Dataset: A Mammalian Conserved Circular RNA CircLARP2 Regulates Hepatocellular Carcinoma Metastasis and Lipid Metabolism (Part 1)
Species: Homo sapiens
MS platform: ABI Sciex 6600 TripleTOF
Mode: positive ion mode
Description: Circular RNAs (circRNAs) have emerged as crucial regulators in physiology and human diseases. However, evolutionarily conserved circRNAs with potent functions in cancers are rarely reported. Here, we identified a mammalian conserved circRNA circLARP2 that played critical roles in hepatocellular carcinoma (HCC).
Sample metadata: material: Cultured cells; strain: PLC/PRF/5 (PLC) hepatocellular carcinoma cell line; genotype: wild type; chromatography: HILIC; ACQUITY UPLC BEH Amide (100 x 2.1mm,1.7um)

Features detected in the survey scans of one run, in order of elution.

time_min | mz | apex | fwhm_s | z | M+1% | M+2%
18.02 | 994.8565 | 1.5e7 | 5 | 1 | 72 | -
18.02 | 615.5700 | 1.2e7 | 7 | 1 | 48 | -
18.02 | 874.8222 | 1.1e7 | 5 | 1 | 60 | -
18.02 | 679.5648 | 5.1e6 | 5 | - | - | -
18.02 | 621.5593 | 3.7e6 | 7 | - | - | -
18.02 | 681.5794 | 3.1e6 | 8 | - | - | -
18.02 | 831.7180 | 2.8e6 | 5 | - | - | -
18.02 | 628.5372 | 2.6e6 | 7 | - | - | -
18.03 | 968.8417 | 3.1e6 | 5 | - | - | -
18.03 | 879.7748 | 2.3e6 | 3 | - | - | -
18.03 | 707.5960 | 2.0e6 | 6 | - | - | -
18.03 | 943.8067 | 1.5e6 | 4 | - | - | -
18.04 | 663.4526 | 5.0e6 | 202 | 1 | 46 | -
18.04 | 853.7591 | 2.1e6 | 3 | - | - | -
18.04 | 1757.5885 | 1.8e6 | 3 | - | - | -
18.04 | 788.6134 | 1.5e6 | 10 | - | - | -
18.05 | 1042.9707 | 8.7e6 | 5 | 1 | 53 | 21
18.05 | 979.8074 | 8.4e6 | 5 | 1 | 68 | 30
18.05 | 760.5834 | 7.9e6 | 9 | - | - | -
18.05 | 1028.9569 | 5.5e6 | 5 | 1 | 95 | -
18.05 | 641.5858 | 5.0e6 | 5 | 1 | 40 | -
18.05 | 643.5649 | 3.7e6 | 10 | 1 | 45 | -
18.05 | 919.8066 | 3.6e6 | 11 | - | - | -
18.05 | 901.8385 | 3.1e6 | 11 | - | - | -
18.05 | 897.8256 | 3.0e6 | 5 | 1 | 90 | -
18.05 | 969.8332 | 2.1e6 | 3 | - | - | -
18.05 | 993.8996 | 1.8e6 | 13 | - | - | -
18.05 | 1022.9020 | 1.7e6 | 4 | - | - | -
18.05 | 575.5398 | 1.6e6 | 4 | - | - | -
18.06 | 685.6116 | 2.0e7 | 5 | 1 | 47 | -
18.06 | 687.6273 | 1.8e7 | 5 | 1 | 47 | 13
18.06 | 1012.9230 | 1.4e7 | 6 | 1 | 79 | -
18.06 | 940.8684 | 1.1e7 | 11 | 1 | 74 | -
18.06 | 1005.8180 | 1.8e6 | 3 | 1 | 73 | -
18.06 | 815.6984 | 1.8e6 | 9 | - | - | -
18.07 | 1016.9557 | 1.0e7 | 4 | 1 | 63 | 22
18.07 | 953.7915 | 1.0e7 | 5 | 1 | 60 | 27
18.07 | 950.8581 | 1.9e6 | 5 | - | - | -
18.07 | 1048.9240 | 1.2e6 | 7 | - | - | -
18.09 | 989.8510 | 9.7e6 | 5 | 1 | 66 | 20
18.09 | 1002.9403 | 7.5e6 | 5 | 1 | 81 | -
18.09 | 927.7754 | 6.4e6 | 4 | 1 | 61 | -
18.09 | 904.8691 | 6.0e6 | 6 | 1 | 59 | -
18.09 | 563.5029 | 3.6e6 | 8 | 1 | 53 | -
18.09 | 859.8098 | 3.6e6 | 6 | - | - | -
18.09 | 923.8406 | 3.3e6 | 5 | 1 | 63 | -
18.09 | 994.9104 | 2.1e6 | 8 | - | - | -
18.09 | 945.8202 | 2.0e6 | 11 | - | - | -
18.10 | 1010.9091 | 1.5e7 | 8 | 1 | 78 | -
18.10 | 855.7759 | 1.5e7 | 7 | 1 | 47 | 14
18.10 | 824.8052 | 1.2e7 | 7 | 1 | 53 | 16
18.10 | 902.8578 | 1.1e7 | 5 | 1 | 58 | -
18.10 | 885.7860 | 1.0e7 | 5 | 1 | 74 | 23
18.10 | 966.8852 | 8.8e6 | 7 | 1 | 62 | -
18.10 | 881.7914 | 6.6e6 | 6 | 1 | 69 | -
18.10 | 833.7941 | 6.3e6 | 6 | - | - | -
18.10 | 990.9379 | 6.3e6 | 5 | 1 | 69 | -
18.10 | 976.9232 | 5.0e6 | 5 | 1 | 74 | -
18.10 | 667.6011 | 3.5e6 | 6 | 1 | 46 | -
18.10 | 829.7606 | 3.4e6 | 7 | 1 | 54 | -
18.10 | 920.8107 | 2.7e6 | 9 | - | - | -
18.10 | 547.4713 | 2.0e6 | 5 | - | - | -
18.10 | 639.5703 | 1.5e6 | 8 | - | - | -
18.10 | 711.6271 | 1.5e6 | 6 | - | - | -
18.10 | 885.8292 | 1.4e6 | 3 | - | - | -
18.11 | 632.6322 | 3.2e6 | 5 | - | - | -
18.11 | 629.5842 | 2.4e6 | 5 | - | - | -
18.11 | 807.7792 | 2.2e6 | 5 | - | - | -
18.11 | 521.4560 | 2.0e6 | 5 | - | - | -
18.11 | 950.9011 | 1.9e6 | 9 | - | - | -
18.11 | 964.9206 | 1.6e6 | 4 | - | - | -
18.11 | 901.7598 | 1.6e6 | 4 | - | - | -
18.11 | 663.6171 | 1.4e6 | 7 | - | - | -
18.12 | 205.1946 | 2.7e6 | 6 | - | - | -
18.12 | 1073.9969 | 2.1e6 | 5 | 1 | 87 | -
18.12 | 523.5075 | 2.0e6 | 5 | - | - | -
18.12 | 1347.2630 | 1.9e6 | 5 | - | - | -
18.12 | 381.3509 | 1.2e6 | 7 | - | - | -
18.14 | 1047.9812 | 2.0e7 | 5 | 1 | 82 | 39
18.14 | 722.6794 | 1.9e7 | 5 | 1 | 50 | -
18.14 | 914.8521 | 1.6e7 | 11 | 1 | 71 | -
18.14 | 243.2103 | 1.4e7 | 5 | 1 | 21 | -
18.14 | 257.2258 | 1.2e7 | 5 | 1 | 21 | -
18.14 | 1380.2499 | 9.6e6 | 5 | 1 | 109 | 62
18.14 | 1401.3110 | 8.8e6 | 5 | 1 | 123 | 67
18.14 | 970.8561 | 7.4e6 | 5 | 1 | 69 | -
18.14 | 217.1947 | 4.8e6 | 4 | - | - | -
18.14 | 697.5915 | 4.4e6 | 7 | - | - | -
18.14 | 996.8737 | 3.7e6 | 8 | 1 | 85 | -
18.14 | 245.2258 | 3.3e6 | 5 | - | - | -
18.14 | 679.6374 | 3.2e6 | 3 | 1 | 53 | -
18.14 | 1407.2675 | 2.4e6 | 4 | - | - | -
18.14 | 1358.2669 | 2.2e6 | 4 | 1 | 131 | -
18.14 | 240.2679 | 2.2e6 | 5 | - | - | -
18.14 | 274.2603 | 1.5e6 | 5 | - | - | -
18.14 | 235.2416 | 1.4e6 | 4 | - | - | -
18.14 | 207.2102 | 1.3e6 | 4 | - | - | -
18.14 | 727.6348 | 1.6e7 | 5 | 1 | 53 | 17
18.14 | 893.7915 | 1.1e7 | 5 | 1 | 68 | -
18.14 | 259.2416 | 1.1e7 | 4 | 1 | 22 | -
18.14 | 215.1790 | 1.1e7 | 5 | 1 | 17 | -
18.14 | 671.5745 | 1.0e7 | 5 | 1 | 46 | -
18.14 | 229.1946 | 7.4e6 | 5 | - | - | -
18.14 | 203.1791 | 7.3e6 | 4 | - | - | -
18.14 | 201.1634 | 6.4e6 | 4 | 1 | 17 | -
18.14 | 247.2415 | 6.4e6 | 5 | 1 | 21 | -
18.14 | 219.2102 | 4.2e6 | 5 | - | - | -
18.14 | 313.2881 | 3.6e6 | 5 | - | - | -
18.14 | 698.5943 | 3.3e6 | 5 | - | - | -
18.14 | 1088.9563 | 2.6e6 | 7 | - | - | -
18.14 | 717.5937 | 2.1e6 | 4 | - | - | -
18.14 | 928.8681 | 2.1e6 | 14 | 1 | 83 | -
18.16 | 287.2727 | 8.7e6 | 5 | 1 | 26 | -
18.16 | 1062.9401 | 5.7e6 | 6 | 1 | 84 | -
18.16 | 261.2572 | 3.0e6 | 5 | - | - | -
18.16 | 1089.9582 | 2.9e6 | 5 | 1 | 60 | -
18.16 | 737.6948 | 2.4e6 | 4 | 1 | 63 | -
18.16 | 285.2570 | 2.2e6 | 5 | - | - | -
18.16 | 299.2727 | 2.1e6 | 4 | - | - | -
18.16 | 255.2102 | 1.8e6 | 3 | - | - | -
18.16 | 1306.2373 | 1.8e6 | 4 | 1 | 82 | -
18.16 | 327.3039 | 1.6e6 | 5 | - | - | -
18.16 | 975.8137 | 1.2e6 | 5 | - | - | -
18.17 | 748.6951 | 1.8e7 | 4 | 1 | 61 | 18
18.17 | 1323.2635 | 1.5e7 | 3 | 1 | 98 | 52
18.17 | 1000.9219 | 1.2e7 | 5 | 1 | 58 | -
18.17 | 867.7758 | 1.1e7 | 5 | - | - | -
18.17 | 657.5805 | 1.1e7 | 9 | 1 | 56 | -
18.17 | 670.6483 | 7.8e6 | 4 | 1 | 51 | -
18.17 | 1354.2341 | 7.3e6 | 5 | 1 | 103 | 60
18.17 | 273.2571 | 6.5e6 | 5 | - | - | -
18.17 | 268.2992 | 3.7e6 | 5 | - | - | -
18.17 | 1332.2524 | 3.3e6 | 4 | 1 | 89 | 36
18.17 | 1022.8889 | 2.9e6 | 10 | 1 | 74 | -
18.17 | 589.5183 | 2.8e6 | 6 | 1 | 56 | -
18.17 | 1427.3253 | 2.3e6 | 5 | 1 | 97 | -
18.17 | 731.6683 | 1.6e6 | 3 | - | - | -
18.17 | 271.2413 | 1.5e6 | 5 | - | - | -
18.17 | 852.7949 | 1.4e6 | 33 | - | - | -
18.17 | 1321.2482 | 1.4e6 | 5 | - | - | -
18.18 | 753.6504 | 1.4e7 | 5 | 1 | 62 | 20
18.18 | 977.8494 | 9.2e6 | 4 | 1 | 55 | 20
18.18 | 647.5970 | 9.0e6 | 5 | 1 | 46 | -
18.18 | 673.6125 | 8.8e6 | 5 | 1 | 53 | -
18.18 | 774.7106 | 8.5e6 | 4 | 1 | 66 | 24
18.18 | 1036.9240 | 7.2e6 | 8 | 1 | 60 | -
18.18 | 894.8455 | 6.2e6 | 5 | 1 | 70 | -
18.18 | 675.6005 | 5.4e6 | 4 | 1 | 49 | -
18.18 | 1328.2190 | 4.5e6 | 4 | 1 | 97 | 53
18.18 | 621.5813 | 2.4e6 | 5 | - | - | -
18.18 | 723.6057 | 2.2e6 | 3 | 1 | 51 | -
18.18 | 622.5846 | 1.5e6 | 5 | - | - | -
18.18 | 734.6152 | 1.5e6 | 5 | - | - | -
18.18 | 900.8012 | 1.2e6 | 6 | - | - | -
18.19 | 998.9104 | 1.2e7 | 6 | 1 | 75 | -
18.19 | 951.8332 | 1.1e7 | 5 | 1 | 59 | 22
18.19 | 779.6661 | 7.8e6 | 4 | 1 | 54 | -
18.19 | 992.8971 | 2.7e6 | 12 | - | - | -
18.19 | 990.8834 | 2.7e6 | 4 | - | - | -
18.19 | 733.6110 | 2.0e6 | 5 | - | - | -
18.19 | 1026.9385 | 1.8e6 | 4 | 1 | 65 | -
18.19 | 967.8059 | 1.5e6 | 3 | - | - | -
18.20 | 873.8257 | 1.7e7 | 5 | 1 | 65 | 21
18.20 | 643.6011 | 8.0e6 | 5 | 1 | 47 | -
18.20 | 805.6816 | 6.5e6 | 4 | 1 | 53 | -
18.20 | 925.8167 | 4.6e6 | 4 | 1 | 82 | -
18.20 | 645.5803 | 3.3e6 | 9 | - | - | -
18.20 | 645.6143 | 3.1e6 | 7 | - | - | -
18.20 | 912.7842 | 2.7e6 | 4 | 1 | 50 | -
18.20 | 1024.9244 | 2.1e6 | 4 | - | - | -
18.20 | 655.5650 | 1.6e6 | 5 | - | - | -
18.20 | 820.7367 | 1.2e6 | 21 | - | - | -
18.21 | 944.8998 | 9.9e6 | 5 | 1 | 53 | -
18.21 | 800.7260 | 9.1e6 | 5 | 1 | 65 | 16
18.21 | 921.8218 | 8.9e6 | 5 | 1 | 63 | -
18.21 | 885.7651 | 8.1e6 | 5 | 1 | 60 | 24
18.21 | 942.8827 | 6.1e6 | 23 | - | - | -
18.21 | 899.8419 | 5.1e6 | 5 | 1 | 49 | -
18.21 | 934.9181 | 3.8e6 | 4 | 1 | 84 | -
18.21 | 1743.6149 | 2.2e6 | 3 | 1 | 63 | -
18.21 | 846.7883 | 1.3e6 | 3 | - | - | -
18.21 | 1739.6629 | 1.2e6 | 3 | - | - | -
18.22 | 948.9319 | 5.2e6 | 4 | 1 | 95 | 39
18.22 | 1716.5950 | 3.3e6 | 4 | 1 | 114 | 65
18.22 | 383.3664 | 2.7e6 | 9 | - | - | -
18.22 | 1711.6425 | 2.7e6 | 3 | 1 | 125 | -
18.22 | 859.7498 | 2.5e6 | 4 | 1 | 67 | -
18.22 | 1685.6261 | 1.8e6 | 3 | - | - | -
18.24 | 821.7936 | 9.7e6 | 5 | 1 | 62 | -
18.24 | 908.9009 | 2.3e6 | 3 | 1 | 54 | -
18.24 | 1690.5763 | 2.1e6 | 4 | 1 | 113 | -
18.25 | 826.7418 | 1.9e7 | 5 | 1 | 77 | 23
18.25 | 621.5588 | 1.9e7 | 4 | 1 | 45 | -
18.25 | 831.6974 | 6.6e6 | 5 | 1 | 62 | 24
18.25 | 925.7981 | 3.1e6 | 3 | - | - | -
18.25 | 695.5750 | 2.3e6 | 6 | 1 | 68 | -
18.25 | 922.9158 | 2.2e6 | 5 | 1 | 88 | -
18.25 | 683.5958 | 1.5e6 | 9 | - | - | -
18.25 | 809.7160 | 1.4e6 | 3 | - | - | -
18.26 | 595.5437 | 5.3e6 | 5 | 1 | 39 | -
18.26 | 647.5732 | 5.0e6 | 6 | 1 | 48 | -
18.26 | 925.8573 | 1.9e6 | 5 | 1 | 61 | -
18.26 | 997.8558 | 1.4e6 | 4 | - | - | -
18.26 | 741.6495 | 1.2e6 | 5 | - | - | -
18.27 | 713.6428 | 1.2e7 | 5 | 1 | 49 | -
18.27 | 969.8869 | 4.5e6 | 5 | 1 | 51 | -
18.27 | 899.7812 | 2.3e6 | 5 | - | - | -
18.27 | 284.2943 | 1.3e6 | 181 | - | - | -
18.27 | 788.6134 | 1.3e6 | 21 | - | - | -
18.28 | 1040.9549 | 9.7e6 | 7 | 1 | 80 | 55
18.28 | 715.6612 | 9.6e6 | 5 | 1 | 40 | 12
18.28 | 1007.8384 | 8.8e6 | 6 | 1 | 75 | 32
18.28 | 1071.0024 | 6.6e6 | 5 | 1 | 69 | 34
18.28 | 1017.8819 | 6.4e6 | 7 | 1 | 76 | 36
18.28 | 1056.9858 | 4.1e6 | 5 | 1 | 94 | -
18.28 | 673.5885 | 3.4e6 | 7 | 1 | 52 | 28
18.28 | 894.8279 | 2.6e6 | 4 | - | - | -
18.28 | 995.9140 | 2.1e6 | 7 | - | - | -
18.28 | 875.7872 | 1.7e6 | 53 | - | - | -
18.28 | 1033.8472 | 1.6e6 | 5 | - | - | -
18.28 | 647.4578 | 1.6e6 | 106 | - | - | -
18.28 | 1023.8062 | 1.3e6 | 5 | - | - | -
18.29 | 633.5806 | 1.6e7 | 11 | 1 | 49 | -
18.29 | 659.5961 | 1.5e7 | 10 | 1 | 43 | -
18.29 | 575.5024 | 1.4e7 | 8 | 1 | 39 | -
18.29 | 981.8229 | 9.8e6 | 7 | 1 | 68 | 28
18.29 | 1044.9869 | 8.3e6 | 6 | 1 | 59 | 25
18.29 | 580.5735 | 6.0e6 | 7 | - | - | -
18.29 | 1030.9695 | 5.6e6 | 9 | 1 | 61 | -
18.29 | 631.6006 | 4.6e6 | 7 | 1 | 51 | -
18.29 | 550.4903 | 4.5e6 | 7 | - | - | -
18.29 | 577.5539 | 4.1e6 | 6 | - | - | -
18.29 | 699.6052 | 1.4e6 | 6 | - | - | -
18.31 | 635.5968 | 1.7e7 | 5 | 1 | 49 | 11
18.31 | 904.8711 | 7.7e6 | 7 | 1 | 69 | -
18.31 | 1024.9039 | 3.8e6 | 7 | 1 | 89 | -
18.31 | 930.8889 | 2.8e6 | 7 | 1 | 72 | -
18.31 | 909.8222 | 2.6e6 | 5 | 1 | 91 | -
18.31 | 524.4747 | 1.4e6 | 7 | - | - | -
18.32 | 605.5856 | 2.0e7 | 6 | 1 | 47 | 14
18.32 | 878.8522 | 1.5e7 | 7 | 1 | 61 | -
18.32 | 906.8859 | 7.1e6 | 6 | 1 | 62 | -
18.32 | 1018.9694 | 3.6e6 | 6 | 1 | 66 | 25
18.33 | 579.5701 | 1.5e7 | 7 | - | - | -
18.33 | 607.5645 | 8.8e6 | 7 | 1 | 49 | -
18.33 | 883.8073 | 7.3e6 | 5 | 1 | 70 | 18
18.33 | 1038.9405 | 6.5e6 | 9 | 1 | 80 | -
18.33 | 913.8175 | 6.4e6 | 5 | 1 | 71 | 24
18.33 | 852.8363 | 5.0e6 | 6 | 1 | 56 | -
18.33 | 955.8079 | 4.5e6 | 6 | 1 | 53 | 34
18.33 | 664.6300 | 4.1e6 | 5 | - | - | -
18.33 | 725.6218 | 2.6e6 | 5 | 1 | 64 | -
18.33 | 932.8990 | 2.4e6 | 4 | - | - | -
18.33 | 994.9167 | 2.3e6 | 8 | - | - | -
18.33 | 972.8746 | 2.2e6 | 3 | - | - | -
18.33 | 581.5767 | 1.6e6 | 8 | - | - | -
18.33 | 861.8251 | 1.5e6 | 9 | - | - | -
18.33 | 996.9231 | 1.2e6 | 7 | - | - | -
18.35 | 943.8857 | 4.6e6 | 14 | - | - | -
18.35 | 591.5340 | 3.9e6 | 8 | - | - | -
18.35 | 685.6118 | 3.9e6 | 10 | 1 | 55 | -
18.35 | 1064.9561 | 3.6e6 | 10 | 1 | 75 | -
18.35 | 1090.9716 | 3.4e6 | 7 | 1 | 77 | 44
18.35 | 922.8268 | 3.4e6 | 5 | - | - | -
18.35 | 857.7919 | 2.9e6 | 5 | 1 | 61 | -
18.35 | 999.8922 | 2.6e6 | 5 | - | - | -
18.35 | 617.5517 | 2.0e6 | 9 | - | - | -
18.35 | 1116.9872 | 1.9e6 | 5 | - | - | -
18.35 | 947.8375 | 1.8e6 | 4 | - | - | -
18.35 | 1050.9199 | 1.7e6 | 4 | 1 | 77 | -
18.35 | 881.7545 | 1.3e6 | 14 | 1 | 81 | -
18.35 | 565.5176 | 1.3e6 | 4 | - | - | -
18.36 | 1028.9548 | 1.0e7 | 6 | 1 | 66 | -
18.36 | 896.8101 | 2.7e6 | 5 | - | - | -
18.37 | 1005.8809 | 9.0e6 | 4 | 1 | 63 | 20
18.37 | 1483.3894 | 4.6e6 | 5 | 1 | 109 | 65
18.37 | 635.5744 | 2.4e6 | 3 | 1 | 56 | -
18.37 | 286.2372 | 1.6e6 | 178 | - | - | -
18.38 | 979.8649 | 1.1e7 | 6 | 1 | 76 | 28
18.38 | 701.6434 | 1.1e7 | 5 | 1 | 52 | 23
18.38 | 1462.3270 | 6.7e6 | 5 | 1 | 122 | 70
18.38 | 1026.9429 | 5.5e6 | 6 | 1 | 92 | -
18.38 | 1102.0284 | 5.2e6 | 4 | 1 | 77 | 38
18.38 | 771.6405 | 2.2e6 | 5 | 1 | 49 | -
18.38 | 1212.9884 | 2.1e6 | 4 | 1 | 87 | -
18.38 | 1488.3441 | 1.9e6 | 4 | 1 | 114 | -
18.38 | 609.5599 | 1.8e6 | 4 | - | - | -
18.38 | 671.5745 | 1.6e6 | 5 | 1 | 53 | -
18.38 | 995.8395 | 1.5e6 | 4 | 1 | 66 | -
18.38 | 1022.8577 | 1.3e6 | 3 | 1 | 78 | -
18.38 | 950.8570 | 1.2e6 | 3 | - | - | -
18.39 | 645.6168 | 2.0e7 | 6 | 1 | 45 | -
18.39 | 1457.3732 | 1.8e7 | 4 | 1 | 111 | 61
18.39 | 944.8993 | 1.2e7 | 6 | 1 | 80 | -
18.39 | 675.6282 | 1.1e7 | 6 | 1 | 51 | 14
18.39 | 1436.3110 | 9.8e6 | 5 | 1 | 113 | 61
18.39 | 229.1946 | 3.5e6 | 6 | - | - | -
18.39 | 1018.9162 | 2.8e6 | 4 | - | - | -
18.39 | 589.5184 | 2.7e6 | 6 | 1 | 43 | -
18.39 | 707.6689 | 2.5e6 | 4 | - | - | -
18.39 | 733.6846 | 2.4e6 | 5 | 1 | 55 | -
18.39 | 383.3301 | 2.4e6 | 186 | - | - | -
18.39 | 673.6469 | 2.2e6 | 5 | 1 | 44 | -
18.39 | 563.5028 | 2.2e6 | 8 | 1 | 40 | -
18.39 | 1283.0660 | 2.0e6 | 5 | 1 | 105 | 66
18.39 | 745.6250 | 1.9e6 | 5 | - | - | -
18.39 | 761.6432 | 1.8e6 | 5 | 1 | 48 | -
18.39 | 245.2259 | 1.8e6 | 7 | - | - | -
18.39 | 671.6321 | 1.6e6 | 9 | 1 | 52 | -
18.39 | 955.8545 | 1.4e6 | 3 | - | - | -
18.39 | 205.1947 | 1.2e6 | 6 | - | - | -
18.40 | 946.9134 | 1.1e7 | 6 | 1 | 49 | -
18.40 | 1076.0128 | 1.1e7 | 4 | 1 | 105 | 45
18.40 | 243.2103 | 8.0e6 | 6 | 1 | 18 | -
18.40 | 257.2259 | 7.4e6 | 6 | 1 | 20 | -
18.40 | 922.8753 | 7.0e6 | 4 | 1 | 65 | 16
18.40 | 287.2728 | 5.7e6 | 6 | 1 | 20 | -
18.40 | 215.1791 | 5.7e6 | 6 | 1 | 25 | -
18.40 | 259.2415 | 4.6e6 | 6 | - | - | -
18.40 | 901.8562 | 3.9e6 | 5 | 1 | 69 | 26
18.40 | 233.2259 | 3.8e6 | 4 | - | - | -
18.40 | 273.2571 | 3.6e6 | 6 | 1 | 21 | -
18.40 | 203.1791 | 3.3e6 | 6 | - | - | -
18.40 | 247.2416 | 3.2e6 | 4 | - | - | -
18.40 | 201.1634 | 3.0e6 | 7 | - | - | -
18.40 | 219.2103 | 2.4e6 | 6 | - | - | -
18.40 | 261.2573 | 2.2e6 | 5 | - | - | -
18.40 | 1414.3280 | 1.8e6 | 4 | 1 | 94 | -
18.40 | 313.2883 | 1.8e6 | 6 | - | - | -
18.40 | 535.5077 | 1.8e6 | 6 | - | - | -
18.40 | 285.2571 | 1.5e6 | 5 | - | - | -
18.40 | 299.2726 | 1.4e6 | 5 | - | - | -
18.40 | 927.8730 | 1.2e6 | 6 | - | - | -
18.40 | 1021.9310 | 1.2e6 | 10 | - | - | -
18.42 | 776.7265 | 9.0e6 | 4 | 1 | 51 | -
18.42 | 217.1947 | 2.1e6 | 7 | - | - | -
18.42 | 758.5671 | 1.8e6 | 12 | - | - | -
18.42 | 733.5564 | 1.3e6 | 17 | - | - | -
18.42 | 255.2102 | 1.3e6 | 6 | - | - | -
18.43 | 537.5233 | 1.4e7 | 5 | 1 | 42 | -
18.43 | 923.8389 | 1.1e7 | 5 | 1 | 63 | 23
18.43 | 1405.3420 | 8.8e6 | 4 | 1 | 103 | 70
18.43 | 647.6312 | 7.9e6 | 5 | 1 | 43 | -
18.43 | 875.8404 | 7.9e6 | 4 | 1 | 58 | 22
18.43 | 564.5422 | 6.8e6 | 7 | - | - | -
18.43 | 781.6818 | 6.8e6 | 4 | 1 | 64 | 19
18.43 | 913.7959 | 2.9e6 | 4 | 1 | 71 | -
18.43 | 972.9323 | 2.4e6 | 5 | 1 | 70 | -
18.43 | 735.6278 | 2.4e6 | 5 | 1 | 62 | -
18.43 | 1655.5372 | 2.2e6 | 4 | 1 | 100 | -
18.43 | 802.7418 | 2.1e6 | 4 | - | - | -
18.43 | 807.6958 | 1.4e6 | 6 | - | - | -
18.43 | 698.6796 | 1.3e6 | 4 | - | - | -
18.44 | 953.8268 | 1.5e7 | 3 | 1 | 88 | 22
18.44 | 828.7582 | 1.0e7 | 5 | 1 | 56 | 18
18.44 | 871.8069 | 8.7e6 | 5 | 1 | 77 | 28
18.44 | 367.3352 | 6.8e6 | 8 | 1 | 35 | -
18.44 | 833.7127 | 4.5e6 | 4 | 1 | 66 | -
18.44 | 849.8258 | 3.5e6 | 5 | 1 | 63 | -
18.44 | 1410.2950 | 2.7e6 | 4 | 1 | 114 | 82
18.44 | 677.6184 | 2.3e6 | 4 | - | - | -
18.44 | 1630.5224 | 1.6e6 | 4 | 1 | 57 | -
18.44 | 695.5746 | 1.3e6 | 5 | - | - | -
18.44 | 997.9299 | 1.3e6 | 10 | - | - | -
18.45 | 1099.0349 | 3.2e6 | 6 | 1 | 98 | 35
18.45 | 383.3665 | 2.9e6 | 8 | 1 | 35 | -
18.47 | 1040.9560 | 1.8e7 | 6 | 1 | 80 | -
18.47 | 922.8556 | 1.6e7 | 6 | 1 | 59 | -
18.47 | 927.8122 | 5.5e6 | 6 | 1 | 82 | 20
18.47 | 1035.8710 | 4.7e6 | 6 | 1 | 69 | 32
18.47 | 1066.9713 | 2.4e6 | 11 | 1 | 106 | -
18.47 | 1045.9118 | 2.2e6 | 4 | 1 | 73 | -
18.48 | 854.7731 | 1.9e7 | 5 | 1 | 61 | 23
18.48 | 859.7292 | 6.6e6 | 6 | 1 | 69 | 25
18.48 | 1085.0190 | 2.5e6 | 7 | 1 | 73 | -
18.48 | 675.6035 | 2.3e6 | 6 | 1 | 63 | -
18.48 | 741.6742 | 1.3e6 | 6 | - | - | -
18.50 | 661.6121 | 1.0e7 | 11 | 1 | 40 | -
18.50 | 1009.8543 | 9.0e6 | 6 | 1 | 74 | 27
18.50 | 1059.0011 | 5.1e6 | 7 | 1 | 86 | -
18.50 | 972.8998 | 1.5e6 | 3 | - | - | -
18.50 | 769.6807 | 1.5e6 | 8 | 1 | 55 | -
18.50 | 659.6310 | 1.4e6 | 6 | - | - | -
18.51 | 1073.0184 | 7.7e6 | 7 | 1 | 86 | 28
18.51 | 983.8383 | 6.4e6 | 6 | 1 | 64 | 31
18.51 | 1047.0005 | 5.7e6 | 5 | 1 | 86 | 30
18.51 | 906.8841 | 4.6e6 | 6 | 1 | 65 | -
18.51 | 1032.9840 | 4.4e6 | 8 | 1 | 69 | 21
18.51 | 932.9046 | 3.2e6 | 6 | 1 | 74 | -
18.51 | 971.9098 | 2.9e6 | 8 | - | - | -
18.51 | 1023.9502 | 1.9e6 | 5 | - | - | -
18.51 | 1022.9464 | 1.6e6 | 10 | - | - | -
18.51 | 1092.9852 | 1.3e6 | 9 | - | - | -
18.51 | 901.7990 | 1.3e6 | 5 | - | - | -
18.52 | 941.8499 | 6.4e6 | 5 | 1 | 68 | 26
18.52 | 633.6169 | 5.5e6 | 6 | 1 | 52 | 17
18.52 | 1241.0192 | 3.6e6 | 4 | 1 | 86 | 39
18.52 | 607.6012 | 3.4e6 | 6 | 1 | 50 | -
18.52 | 970.9182 | 2.5e6 | 5 | - | - | -
18.52 | 911.8392 | 1.9e6 | 6 | 1 | 83 | -
